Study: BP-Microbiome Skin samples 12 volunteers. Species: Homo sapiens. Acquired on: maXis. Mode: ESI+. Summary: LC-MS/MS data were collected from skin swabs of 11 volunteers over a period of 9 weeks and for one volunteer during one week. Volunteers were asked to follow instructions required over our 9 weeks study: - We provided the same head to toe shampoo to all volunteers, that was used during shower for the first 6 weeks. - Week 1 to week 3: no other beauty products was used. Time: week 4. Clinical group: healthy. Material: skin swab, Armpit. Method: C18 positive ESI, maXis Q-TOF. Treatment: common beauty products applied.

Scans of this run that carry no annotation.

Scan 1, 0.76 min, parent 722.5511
115.108 [100] | 121.832 [58] | 176.149 [53]
231.203 [62] | 264.869 [63] | 299.237 [60]
308.251 [51] | 597.625 [60] | 653.647 [71]
722.544 [58]

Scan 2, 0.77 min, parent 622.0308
209.966 [90] | 254.859 [63] | 270.918 [79]
326.847 [60] | 355.840 [54] | 472.929 [70]
476.007 [70] | 529.740 [75] | 574.688 [100]
610.159 [69]

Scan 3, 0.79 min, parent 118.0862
76.053 [10] | 118.087 [100]

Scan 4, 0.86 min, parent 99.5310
83.086 [100]

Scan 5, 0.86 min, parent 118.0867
100.049 [16] | 118.086 [100]

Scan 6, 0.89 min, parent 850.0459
255.919 [19] | 294.114 [18] | 317.934 [16]
323.931 [20] | 635.974 [20] | 675.981 [16]
691.906 [19] | 716.211 [17] | 808.000 [100]
850.048 [25]

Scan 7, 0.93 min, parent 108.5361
77.490 [8] | 88.460 [7] | 89.939 [39]
96.012 [18] | 97.514 [54] | 98.004 [14]
98.512 [100] | 98.591 [11] | 108.537 [42]

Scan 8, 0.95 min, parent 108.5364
87.003 [100] | 96.011 [67] | 98.017 [45]

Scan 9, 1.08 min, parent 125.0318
84.962 [100] | 120.146 [67] | 125.031 [62]

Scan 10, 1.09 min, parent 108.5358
87.002 [18] | 89.506 [34] | 98.511 [100]
98.788 [2]

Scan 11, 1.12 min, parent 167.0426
84.961 [63] | 87.065 [61] | 120.080 [100]
126.964 [64] | 131.071 [80] | 143.994 [85]
149.060 [82] | 149.076 [66] | 151.010 [62]
151.113 [63]

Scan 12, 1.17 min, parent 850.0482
248.921 [40] | 297.931 [39] | 308.960 [41]
328.001 [50] | 506.063 [42] | 675.978 [59]
807.997 [100] | 808.996 [57] | 810.008 [52]
850.050 [82]

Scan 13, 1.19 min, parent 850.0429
137.067 [35] | 227.922 [33] | 359.015 [47]
475.088 [42] | 654.954 [35] | 715.903 [35]
769.153 [42] | 804.982 [35] | 808.001 [100]
809.012 [37]

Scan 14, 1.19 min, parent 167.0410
82.026 [53] | 120.080 [38] | 121.109 [44]
124.087 [57] | 125.987 [87] | 143.964 [44]
143.996 [42] | 151.103 [100] | 162.005 [46]
167.044 [56]

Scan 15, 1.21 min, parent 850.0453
133.980 [31] | 175.990 [32] | 299.927 [45]
397.899 [30] | 537.150 [46] | 608.907 [29]
656.766 [36] | 675.969 [49] | 807.998 [100]
850.046 [82]

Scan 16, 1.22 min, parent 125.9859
83.046 [60] | 84.967 [74] | 106.940 [29]
109.029 [52] | 115.031 [100]

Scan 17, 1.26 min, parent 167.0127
84.958 [31] | 86.042 [27] | 120.077 [84]
124.087 [82] | 125.081 [82] | 125.994 [92]
138.004 [73] | 149.075 [100] | 150.098 [79]
167.010 [69]

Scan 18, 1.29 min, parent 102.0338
79.017 [29] | 88.023 [100] | 91.028 [28]
97.027 [37]

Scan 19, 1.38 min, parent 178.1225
91.055 [39] | 115.979 [26] | 116.001 [36]
118.083 [31] | 135.082 [26] | 146.965 [25]
150.012 [37] | 155.975 [32] | 160.005 [23]
178.124 [100]

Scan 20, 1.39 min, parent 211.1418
98.990 [48] | 107.066 [39] | 123.110 [39]
125.989 [40] | 131.069 [49] | 136.836 [45]
185.128 [65] | 195.126 [100] | 207.018 [44]
211.143 [99]

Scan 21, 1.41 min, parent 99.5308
88.026 [100]

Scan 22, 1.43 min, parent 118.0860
94.894 [15] | 97.028 [23] | 99.085 [16]
114.076 [19] | 118.089 [100]

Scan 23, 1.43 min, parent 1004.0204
80.951 [13] | 576.375 [12] | 780.768 [14]
833.687 [11] | 890.701 [13] | 943.992 [100]
944.985 [49] | 945.428 [11] | 945.929 [12]
963.891 [16]

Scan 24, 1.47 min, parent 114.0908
90.945 [13] | 114.092 [100]

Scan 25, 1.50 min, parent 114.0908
97.101 [23] | 114.091 [100]

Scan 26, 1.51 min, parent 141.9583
107.084 [88] | 113.963 [54] | 118.968 [82]
119.029 [92] | 125.096 [89] | 131.031 [100]
141.959 [83]

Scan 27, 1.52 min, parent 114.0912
95.989 [14] | 114.091 [100]

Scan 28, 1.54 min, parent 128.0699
82.065 [54] | 99.002 [36] | 99.043 [33]
128.069 [100]

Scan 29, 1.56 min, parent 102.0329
79.019 [53] | 84.956 [42] | 86.023 [19]
88.023 [100] | 89.997 [23] | 97.029 [53]
100.037 [23] | 102.035 [26]

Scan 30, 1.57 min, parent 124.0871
82.027 [77] | 91.026 [77] | 100.029 [100]
122.023 [84]

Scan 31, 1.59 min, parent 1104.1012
168.929 [8] | 179.071 [9] | 182.084 [8]
183.098 [100] | 183.134 [11] | 184.106 [8]
185.036 [11] | 205.017 [8] | 253.103 [9]
754.836 [9]

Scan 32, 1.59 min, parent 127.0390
84.961 [39] | 127.040 [100]

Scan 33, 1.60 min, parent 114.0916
87.083 [20] | 114.090 [100]

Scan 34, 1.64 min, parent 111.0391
79.017 [65] | 87.003 [79] | 88.024 [59]
90.018 [46] | 97.030 [65] | 99.013 [100]
100.033 [44] | 106.015 [35] | 109.055 [28]

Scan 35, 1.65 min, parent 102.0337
79.018 [95] | 84.957 [35] | 88.023 [90]
90.886 [10] | 97.030 [100]

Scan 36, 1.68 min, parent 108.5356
87.003 [38] | 89.508 [33] | 98.013 [40]
98.511 [100] | 98.662 [12] | 98.676 [8]
98.828 [16] | 99.081 [10]

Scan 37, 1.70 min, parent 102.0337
75.043 [33] | 79.017 [42] | 79.101 [16]
82.021 [35] | 88.024 [100] | 97.032 [38]
102.033 [38]

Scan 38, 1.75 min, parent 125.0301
78.978 [64] | 84.042 [78] | 84.958 [100]
90.016 [15] | 96.044 [67] | 106.011 [82]
125.029 [82]

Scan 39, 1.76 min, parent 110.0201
87.003 [91] | 88.023 [100] | 96.009 [42]
98.017 [33]

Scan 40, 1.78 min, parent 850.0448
225.933 [27] | 228.919 [26] | 236.968 [35]
328.974 [31] | 503.950 [27] | 769.616 [26]
808.004 [100] | 808.066 [26] | 809.008 [37]
850.043 [59]

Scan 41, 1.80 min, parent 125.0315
84.963 [100] | 107.059 [81] | 108.043 [83]
125.032 [92]

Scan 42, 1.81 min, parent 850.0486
166.017 [19] | 415.241 [20] | 451.955 [34]
466.702 [25] | 470.946 [16] | 563.991 [22]
595.827 [21] | 807.990 [100] | 810.027 [19]
850.049 [23]

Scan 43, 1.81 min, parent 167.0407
84.959 [100] | 90.065 [45] | 102.967 [41]
108.043 [60] | 118.939 [40] | 120.093 [41]
124.086 [43] | 128.017 [33] | 143.992 [38]
151.015 [79]

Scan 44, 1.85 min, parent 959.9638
276.082 [15] | 362.019 [19] | 370.006 [16]
410.805 [23] | 738.643 [16] | 812.727 [16]
829.989 [25] | 841.644 [20] | 919.111 [18]
959.962 [100]

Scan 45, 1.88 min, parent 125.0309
84.011 [59] | 106.938 [59] | 106.996 [54]
107.059 [64] | 111.899 [47] | 125.027 [100]

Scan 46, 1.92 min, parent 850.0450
164.956 [33] | 165.066 [29] | 200.950 [27]
339.938 [24] | 562.788 [23] | 574.916 [28]
676.976 [25] | 693.979 [26] | 808.011 [100]
850.051 [38]

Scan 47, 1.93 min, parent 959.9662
198.837 [14] | 333.289 [16] | 418.822 [16]
423.485 [14] | 476.827 [13] | 514.726 [15]
579.937 [14] | 633.681 [15] | 817.802 [14]
959.960 [100]

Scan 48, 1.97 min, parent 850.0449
151.044 [17] | 210.052 [17] | 248.921 [17]
346.001 [17] | 479.840 [17] | 558.768 [19]
570.682 [17] | 574.712 [16] | 808.000 [100]
850.042 [46]

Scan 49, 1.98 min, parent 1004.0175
175.040 [13] | 264.982 [14] | 661.865 [12]
734.926 [14] | 756.766 [12] | 765.925 [13]
806.489 [15] | 936.964 [12] | 943.997 [100]
945.000 [18]

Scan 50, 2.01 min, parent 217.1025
99.043 [61] | 144.076 [31] | 144.095 [45]
145.084 [44] | 181.088 [47] | 183.105 [56]
195.013 [39] | 199.002 [35] | 203.036 [35]
217.103 [100]

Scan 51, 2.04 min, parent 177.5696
131.026 [27] | 145.036 [11] | 157.034 [10]
157.062 [29] | 165.163 [12] | 166.063 [100]
167.046 [10] | 168.063 [14] | 170.076 [14]
175.065 [20]

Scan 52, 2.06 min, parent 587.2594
183.045 [34] | 185.023 [21] | 194.025 [21]
257.079 [23] | 298.138 [32] | 304.712 [23]
310.108 [27] | 313.111 [65] | 450.185 [27]
587.261 [100]

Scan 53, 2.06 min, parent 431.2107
111.080 [48] | 147.080 [47] | 171.083 [32]
185.027 [37] | 201.052 [40] | 240.124 [44]
252.996 [31] | 257.146 [100] | 258.159 [48]
311.101 [33]

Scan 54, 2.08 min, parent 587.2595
183.043 [75] | 201.057 [48] | 206.024 [32]
297.142 [84] | 313.113 [100] | 322.063 [30]
450.181 [53] | 450.699 [45] | 501.189 [63]
587.260 [83]

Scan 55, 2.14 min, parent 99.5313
88.021 [100] | 98.015 [79]

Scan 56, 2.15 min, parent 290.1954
97.026 [22] | 123.045 [46] | 132.090 [28]
139.040 [66] | 145.048 [48] | 147.042 [26]
162.058 [25] | 165.052 [22] | 207.062 [41]
290.195 [100]

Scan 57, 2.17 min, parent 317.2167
116.072 [24] | 127.087 [24] | 172.112 [39]
189.137 [24] | 215.115 [25] | 232.119 [26]
265.115 [24] | 282.177 [27] | 299.202 [23]
317.215 [100]

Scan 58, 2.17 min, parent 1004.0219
285.166 [20] | 309.030 [21] | 408.914 [20]
498.987 [17] | 658.796 [18] | 823.491 [19]
874.074 [21] | 925.596 [18] | 943.993 [100]
944.994 [62]

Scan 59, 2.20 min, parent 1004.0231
84.088 [20] | 359.969 [19] | 374.867 [19]
617.093 [20] | 857.934 [18] | 883.692 [18]
943.991 [100] | 944.201 [19] | 944.979 [20]
945.046 [18]

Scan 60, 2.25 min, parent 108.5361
77.993 [18] | 87.004 [48] | 89.505 [60]
98.511 [100]

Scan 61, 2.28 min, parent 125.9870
84.961 [100] | 104.065 [25] | 120.977 [83]

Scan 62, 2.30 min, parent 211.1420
109.060 [34] | 112.046 [21] | 113.984 [27]
125.132 [33] | 125.983 [32] | 167.074 [30]
175.116 [31] | 193.016 [22] | 195.132 [22]
211.142 [100]

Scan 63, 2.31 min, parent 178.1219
91.057 [41] | 101.058 [38] | 119.048 [33]
146.960 [19] | 150.015 [29] | 167.033 [39]
178.121 [100]

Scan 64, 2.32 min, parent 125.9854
84.967 [90] | 98.039 [99] | 104.023 [94]
109.020 [100] | 109.103 [29]

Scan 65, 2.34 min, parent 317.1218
163.039 [59] | 179.034 [38] | 181.082 [44]
194.057 [99] | 197.081 [70] | 209.077 [35]
219.063 [35] | 227.088 [48] | 263.093 [66]
281.097 [100]

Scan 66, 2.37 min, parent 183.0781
90.950 [38] | 97.968 [39] | 137.060 [58]
139.055 [62] | 141.872 [54] | 141.957 [73]
143.995 [53] | 153.054 [45] | 159.967 [100]
161.068 [66]

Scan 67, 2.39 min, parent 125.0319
84.958 [61] | 84.970 [79] | 85.025 [10]
97.079 [76] | 108.074 [51] | 112.892 [57]
125.033 [100]

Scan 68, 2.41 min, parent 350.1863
175.032 [43] | 193.080 [33] | 255.116 [44]
264.943 [40] | 292.116 [31] | 293.181 [51]
303.107 [54] | 304.004 [49] | 307.243 [41]
350.184 [100]

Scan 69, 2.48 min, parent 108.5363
89.506 [17] | 98.512 [100] | 100.174 [16]

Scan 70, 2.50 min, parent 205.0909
123.079 [34] | 124.087 [32] | 139.047 [45]
152.062 [39] | 161.070 [40] | 179.036 [39]
183.078 [100] | 185.956 [41] | 189.114 [34]
205.090 [83]

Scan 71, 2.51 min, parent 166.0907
84.959 [41] | 106.025 [46] | 120.081 [43]
121.034 [40] | 121.065 [45] | 124.085 [100]
125.996 [49] | 132.896 [40] | 143.997 [61]
144.023 [51]

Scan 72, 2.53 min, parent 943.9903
357.108 [12] | 395.483 [11] | 410.862 [13]
488.039 [13] | 576.075 [11] | 631.161 [12]
751.590 [12] | 901.998 [11] | 927.229 [11]
943.991 [100]

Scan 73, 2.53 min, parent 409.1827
167.041 [15] | 212.891 [11] | 232.164 [11]
262.944 [16] | 326.774 [11] | 350.419 [12]
361.241 [11] | 367.018 [21] | 407.195 [11]
409.183 [100]

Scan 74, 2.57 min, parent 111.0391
87.003 [22] | 88.021 [100] | 99.008 [96]

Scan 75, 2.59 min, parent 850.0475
248.912 [19] | 333.133 [18] | 389.823 [18]
448.962 [18] | 467.192 [25] | 581.162 [21]
656.094 [25] | 734.106 [19] | 807.995 [100]
809.004 [23]

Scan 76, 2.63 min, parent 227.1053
127.076 [10] | 149.063 [11] | 152.062 [11]
161.060 [13] | 181.964 [11] | 183.075 [12]
189.049 [15] | 207.086 [14] | 209.151 [14]
227.103 [100]

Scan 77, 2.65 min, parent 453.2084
115.110 [26] | 203.900 [24] | 226.113 [29]
259.113 [29] | 265.102 [25] | 275.977 [27]
294.998 [26] | 332.107 [26] | 393.235 [29]
453.209 [100]

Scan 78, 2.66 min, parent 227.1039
100.071 [21] | 131.005 [17] | 145.928 [18]
181.128 [18] | 183.080 [19] | 184.971 [23]
189.048 [22] | 204.975 [17] | 209.114 [21]
227.103 [100]

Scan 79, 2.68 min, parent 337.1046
117.089 [48] | 155.997 [57] | 168.037 [28]
181.125 [33] | 183.105 [43] | 223.089 [35]
240.001 [27] | 308.890 [36] | 313.097 [31]
337.108 [100]

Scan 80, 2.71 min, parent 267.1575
111.079 [56] | 116.117 [56] | 159.013 [93]
175.095 [64] | 185.115 [61] | 194.203 [100]
203.112 [93] | 213.123 [74] | 231.124 [93]
254.110 [54]

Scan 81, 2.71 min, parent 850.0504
225.937 [27] | 461.162 [27] | 510.766 [24]
563.959 [24] | 682.849 [25] | 726.908 [26]
752.959 [25] | 808.006 [100] | 809.008 [41]
850.046 [47]

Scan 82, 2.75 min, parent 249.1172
143.085 [19] | 174.071 [30] | 183.075 [24]
187.072 [18] | 188.061 [20] | 189.088 [18]
203.050 [19] | 227.106 [26] | 233.066 [21]
249.115 [100]

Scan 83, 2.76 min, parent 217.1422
117.067 [100] | 123.081 [72] | 125.094 [75]
155.100 [90] | 158.010 [84] | 158.055 [64]
163.118 [67] | 170.117 [70] | 174.092 [96]
191.082 [57]

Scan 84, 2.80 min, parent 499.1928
181.048 [39] | 217.038 [20] | 285.015 [23]
299.151 [20] | 303.121 [19] | 304.008 [19]
387.178 [23] | 392.118 [18] | 480.328 [20]
499.191 [100]

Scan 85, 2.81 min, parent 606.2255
220.974 [19] | 320.079 [22] | 367.208 [19]
374.113 [25] | 423.202 [19] | 445.177 [23]
488.220 [21] | 553.125 [20] | 568.263 [21]
606.226 [100]

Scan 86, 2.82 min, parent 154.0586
78.081 [22] | 127.037 [20] | 127.077 [34]
128.033 [13] | 131.985 [13] | 139.036 [12]
141.059 [21] | 154.059 [100]

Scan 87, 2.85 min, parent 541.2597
141.073 [14] | 150.968 [14] | 162.096 [15]
181.050 [22] | 219.106 [29] | 243.137 [16]
268.808 [13] | 498.490 [14] | 498.995 [15]
541.262 [100]

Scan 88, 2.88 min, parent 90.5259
79.019 [48] | 79.519 [48] | 87.009 [53]
90.528 [100]

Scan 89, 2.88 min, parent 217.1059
101.967 [23] | 111.079 [21] | 130.967 [17]
132.038 [19] | 153.089 [16] | 169.949 [25]
175.072 [17] | 177.972 [25] | 203.038 [18]
217.104 [100]

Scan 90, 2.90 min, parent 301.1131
117.067 [33] | 177.124 [28] | 189.046 [32]
198.089 [31] | 238.126 [34] | 239.084 [34]
249.037 [31] | 282.136 [35] | 283.152 [36]
301.110 [100]

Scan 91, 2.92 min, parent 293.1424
76.038 [19] | 90.062 [21] | 133.086 [22]
144.077 [20] | 188.101 [43] | 227.097 [19]
271.137 [21] | 277.095 [20] | 286.167 [19]
293.141 [100]

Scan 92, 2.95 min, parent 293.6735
166.089 [64] | 183.073 [57] | 203.106 [57]
205.117 [61] | 221.138 [66] | 232.131 [60]
232.955 [61] | 236.033 [60] | 253.085 [55]
283.176 [100]

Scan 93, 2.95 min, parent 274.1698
85.038 [84] | 89.062 [90] | 146.092 [90]
146.999 [86] | 151.042 [84] | 165.107 [100]
177.112 [93] | 195.121 [76] | 205.023 [86]
215.066 [79]

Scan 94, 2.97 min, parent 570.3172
181.048 [22] | 181.082 [21] | 249.106 [31]
275.059 [25] | 285.126 [23] | 361.165 [41]
372.139 [22] | 497.026 [24] | 548.013 [24]
570.321 [100]

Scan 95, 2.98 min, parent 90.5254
79.017 [75] | 88.023 [100]

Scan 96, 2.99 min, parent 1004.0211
86.073 [13] | 267.126 [14] | 305.132 [12]
311.144 [16] | 345.148 [16] | 545.104 [13]
757.143 [12] | 816.563 [13] | 943.986 [100]
944.999 [16]

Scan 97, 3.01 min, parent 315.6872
127.081 [51] | 133.087 [84] | 144.074 [94]
149.061 [80] | 162.811 [65] | 166.086 [90]
218.091 [55] | 297.187 [55] | 307.170 [100]
307.671 [49]

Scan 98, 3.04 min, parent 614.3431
138.069 [16] | 205.012 [14] | 263.080 [15]
292.062 [16] | 373.117 [15] | 400.150 [15]
417.156 [14] | 539.059 [14] | 594.378 [14]
614.343 [100]

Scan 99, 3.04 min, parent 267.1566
85.064 [15] | 115.077 [17] | 116.080 [14]
121.117 [18] | 157.952 [12] | 195.063 [17]
209.111 [13] | 211.145 [15] | 223.960 [16]
267.155 [100]

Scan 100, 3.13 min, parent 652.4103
194.089 [29] | 217.079 [26] | 321.132 [27]
359.720 [33] | 414.047 [27] | 473.915 [30]
588.846 [28] | 635.377 [43] | 638.218 [26]
652.404 [100]
